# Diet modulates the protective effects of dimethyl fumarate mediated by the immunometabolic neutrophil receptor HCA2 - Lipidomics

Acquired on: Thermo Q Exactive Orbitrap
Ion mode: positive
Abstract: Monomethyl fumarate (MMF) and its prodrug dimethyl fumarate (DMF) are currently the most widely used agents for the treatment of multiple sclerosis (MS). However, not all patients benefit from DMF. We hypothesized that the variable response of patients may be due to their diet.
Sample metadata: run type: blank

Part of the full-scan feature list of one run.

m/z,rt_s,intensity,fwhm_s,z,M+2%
554.176,2209,2.6e4,8,-,-
1286.763,2209,2.5e4,7,-,-
1140.790,2211,3.4e4,4,-,-
1122.768,2211,3.0e4,5,-,-
868.841,2211,3.0e4,7,-,-
719.857,2213,2.0e4,8,-,-
456.887,2213,1.6e4,16,-,-
346.010,2213,1.6e4,11,-,-
525.950,2213,1.5e4,9,-,-
724.881,2213,1.4e4,9,-,-
820.840,2213,1.3e4,8,-,-
733.873,2213,1.3e4,8,-,-
660.850,2213,1.3e4,8,-,-
548.890,2213,1.2e4,16,-,-
496.875,2213,1.2e4,6,-,-
792.870,2213,1.1e4,11,-,-
828.811,2213,1.1e4,6,-,-
684.865,2213,1.1e4,11,-,-
373.963,2213,9.1e3,11,-,-
523.867,2213,8.9e3,42,-,-
457.962,2215,1.9e4,14,-,-
583.882,2215,1.9e4,11,-,-
651.869,2215,1.6e4,11,-,-
597.897,2215,1.4e4,10,-,-
628.862,2215,1.4e4,11,-,-
696.850,2215,1.3e4,11,-,-
656.893,2215,1.3e4,11,-,-
563.878,2215,1.2e4,13,-,-
589.855,2215,1.1e4,11,-,-
616.878,2215,1.1e4,11,-,-
665.885,2215,1.0e4,11,-,-
888.830,2215,9.9e3,11,-,-
692.838,2215,9.6e3,11,-,-
574.890,2216,2.0e4,16,-,-
642.878,2216,1.9e4,14,-,-
447.906,2216,1.7e4,11,-,-
710.866,2216,1.6e4,13,-,-
560.874,2216,1.5e4,17,-,-
515.894,2216,1.5e4,11,-,-
658.849,2216,1.2e4,9,-,-
495.891,2216,1.2e4,16,-,-
461.922,2216,1.1e4,11,-,-
556.863,2216,1.1e4,11,-,-
454.886,2216,1.0e4,10,-,-
524.875,2216,1.0e4,14,-,-
522.875,2216,9.8e3,11,-,-
764.840,2216,9.0e3,10,-,-
488.876,2216,8.9e3,13,-,-
577.895,2216,8.1e3,13,-,-
492.887,2218,1.6e4,21,-,-
590.862,2218,1.1e4,9,-,-
588.906,2218,1.1e4,14,-,-
604.877,2218,6.9e3,6,-,-
407.047,2244,2.2e4,8,-,-
345.932,2244,1.0e4,20,-,-
331.917,2244,6.7e3,31,-,-
306.853,2247,7.9e3,24,-,-
